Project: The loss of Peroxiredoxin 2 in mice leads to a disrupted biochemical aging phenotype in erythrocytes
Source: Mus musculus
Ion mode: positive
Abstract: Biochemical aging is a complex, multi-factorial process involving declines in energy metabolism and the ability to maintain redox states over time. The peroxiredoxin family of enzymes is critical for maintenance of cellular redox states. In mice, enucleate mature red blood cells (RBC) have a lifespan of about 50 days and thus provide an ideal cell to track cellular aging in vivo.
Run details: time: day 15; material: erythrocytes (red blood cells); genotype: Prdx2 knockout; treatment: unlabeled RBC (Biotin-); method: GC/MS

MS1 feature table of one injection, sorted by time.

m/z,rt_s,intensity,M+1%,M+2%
104.0,245,9.9e4,-,-
250.2,245,9.6e4,-,-
89.1,245,8.3e4,-,-
52.1,245,8.2e4,-,-
159.9,245,8.2e4,-,-
157.2,245,8.2e4,-,-
87.9,245,8.2e4,-,-
114.1,245,7.3e4,-,-
113.1,245,7.2e4,-,-
62.1,245,6.8e4,-,-
68.2,245,6.7e4,-,-
190.1,246,8.0e4,-,-
209.1,246,8.0e4,-,-
120.9,246,7.6e4,-,-
129.1,246,7.1e4,-,-
56.3,247,7.9e4,-,-
102.2,247,1.1e5,-,-
103.1,247,7.5e4,-,-
110.2,247,7.2e4,-,-
265.0,247,6.7e4,-,-
59.1,249,1.0e5,-,-
66.1,249,8.8e4,-,-
71.0,249,7.5e4,-,-
189.2,249,7.4e4,-,-
295.1,250,1.3e5,-,-
205.8,250,9.6e4,-,-
296.2,250,7.5e4,-,-
133.2,250,9.3e4,-,-
86.0,250,7.0e4,-,-
193.2,251,8.4e4,-,-
71.7,251,1.5e5,-,-
146.1,251,7.8e4,-,-
318.1,252,2.2e5,-,-
225.2,252,1.1e5,-,-
319.3,252,8.2e4,-,-
151.2,252,7.7e4,-,-
105.1,252,7.3e4,-,-
145.5,253,7.6e4,-,-
84.1,253,7.4e4,-,-
85.2,253,2.1e5,-,-
99.7,253,7.6e4,-,-
58.2,254,1.5e5,-,-
56.1,254,1.2e5,-,-
115.1,254,1.2e5,-,-
174.3,254,6.4e4,-,-
146.2,254,7.5e4,-,-
206.6,255,1.2e5,-,-
170.1,255,7.7e4,-,-
282.2,255,7.0e4,-,-
117.0,255,6.4e4,-,-
145.8,255,7.8e4,-,-
70.0,255,6.8e4,-,-
131.1,257,8.2e4,-,-
57.1,258,1.5e5,-,-
52.1,258,6.7e4,-,-
84.1,259,7.1e4,-,-
146.4,259,1.1e5,-,-
206.0,259,8.3e4,-,-
295.0,259,2.4e5,29,-
133.2,260,1.4e5,-,-
83.9,260,8.8e4,-,-
194.2,260,7.4e4,-,-
100.0,261,2.1e5,-,-
56.0,261,1.3e5,-,-
173.4,261,1.2e5,-,-
176.3,261,7.3e4,-,-
151.1,262,1.0e5,-,-
189.2,262,2.1e5,-,-
175.1,262,2.1e5,-,-
120.0,262,1.4e5,10,-
114.6,262,1.3e5,-,-
187.3,262,1.0e5,-,-
143.1,262,9.5e4,-,-
54.1,262,7.5e4,-,-
52.1,262,2.7e5,-,-
57.1,262,2.7e5,-,-
129.1,262,2.4e5,-,-
70.2,262,2.1e5,-,-
88.9,262,1.9e5,-,-
51.3,262,1.7e5,-,-
203.2,262,1.0e5,-,-
113.7,262,1.0e5,-,-
112.9,262,8.1e4,-,-
85.2,262,8.0e4,-,-
194.0,262,7.1e4,-,-
68.2,262,6.3e4,-,-
132.0,262,2.1e5,-,-
60.2,262,1.6e5,-,-
50.7,262,1.6e5,-,-
86.1,262,1.5e5,-,-
53.0,262,8.9e4,-,-
68.8,263,1.2e5,-,-
280.7,263,6.3e4,-,-
267.1,263,6.4e4,-,-
71.5,263,7.9e4,-,-
84.0,264,7.7e4,-,-
220.0,266,6.7e4,-,-
103.1,266,8.3e4,-,-
170.2,267,6.3e4,-,-
50.7,267,6.7e4,-,-
96.1,268,7.0e4,-,-
187.7,268,1.8e5,-,-
280.8,268,1.2e5,-,-
209.1,268,9.5e4,-,-
143.1,268,6.7e4,-,-
84.0,268,1.6e5,-,-
287.3,268,1.5e5,9,-
87.1,268,1.4e5,-,-
68.6,268,1.4e5,-,-
180.1,268,1.1e5,-,-
132.4,268,1.0e5,-,-
117.0,268,9.7e4,-,-
152.1,268,9.3e4,-,-
197.2,268,7.7e4,-,-
257.2,268,7.3e4,-,-
178.2,268,6.7e4,-,-
150.0,268,6.7e4,-,-
146.0,268,2.4e5,-,-
76.1,268,2.3e5,-,-
58.1,268,2.2e5,-,-
71.1,268,2.0e5,-,-
131.1,268,2.0e5,-,-
177.1,268,1.9e5,-,-
318.1,268,1.8e5,24,21
144.5,268,1.6e5,-,-
57.2,268,1.6e5,-,-
70.1,268,1.5e5,-,-
176.1,268,1.5e5,-,-
55.1,268,1.5e5,-,-
145.5,268,1.5e5,-,-
101.1,268,1.4e5,-,-
286.2,268,1.4e5,-,-
107.0,268,1.3e5,-,-
84.2,268,1.2e5,-,-
218.1,268,1.1e5,24,22
86.2,268,1.0e5,-,-
130.1,268,8.4e4,-,-
155.0,268,8.0e4,-,-
169.8,268,7.4e4,-,-
132.1,268,7.2e4,-,-
163.2,268,7.0e4,-,-
63.1,268,6.7e4,-,-
60.1,268,6.7e4,-,-
142.7,268,6.5e4,-,-
175.1,268,6.4e4,-,-
191.2,269,2.7e5,-,-
144.0,269,1.4e5,-,-
133.1,269,1.4e5,-,-
226.1,269,1.0e5,-,-
151.2,269,9.7e4,-,-
116.2,269,7.4e4,-,-
98.8,269,6.7e4,-,-
206.2,269,8.0e4,-,-
267.0,271,6.6e4,-,-
120.2,272,8.2e4,-,-
68.6,273,1.1e5,-,-
281.3,274,9.6e4,-,-
170.2,274,6.6e4,-,-
267.2,275,7.5e4,-,-
170.2,275,6.3e4,-,-
206.6,276,1.7e5,-,-
100.1,276,8.6e4,-,-
115.1,277,9.5e4,-,-
146.3,277,2.9e5,-,-
145.8,277,2.2e5,-,-
131.1,277,1.9e5,-,-
145.0,277,1.2e5,-,-
189.2,277,1.2e5,-,-
70.1,277,7.5e4,-,-
103.0,277,6.7e4,-,-
66.1,277,2.7e5,-,-
71.9,277,2.5e5,-,-
59.1,277,1.7e5,-,-
145.3,277,1.3e5,-,-
58.1,277,1.2e5,-,-
119.7,277,8.7e4,-,-
65.3,277,6.5e4,-,-
66.9,277,1.2e5,-,-
96.0,278,7.1e4,-,-
86.1,278,6.4e4,-,-
267.1,278,6.6e4,-,-
206.1,279,8.1e4,-,-
71.3,279,6.7e4,-,-
206.7,279,1.2e5,-,-
188.5,279,1.0e5,-,-
163.1,279,2.0e5,17,27
133.0,279,1.4e5,-,-
278.2,279,9.1e4,-,-
190.2,279,7.2e4,-,-
280.8,280,9.8e4,-,-
209.1,281,7.1e4,-,-
206.1,281,7.6e4,-,-
203.2,282,2.8e5,-,-
101.1,282,2.3e5,-,-
116.0,282,1.5e5,-,-
71.0,282,1.3e5,-,-
141.5,282,1.2e5,-,-
189.2,282,1.2e5,-,-
103.0,282,1.1e5,-,-
57.3,282,8.8e4,-,-
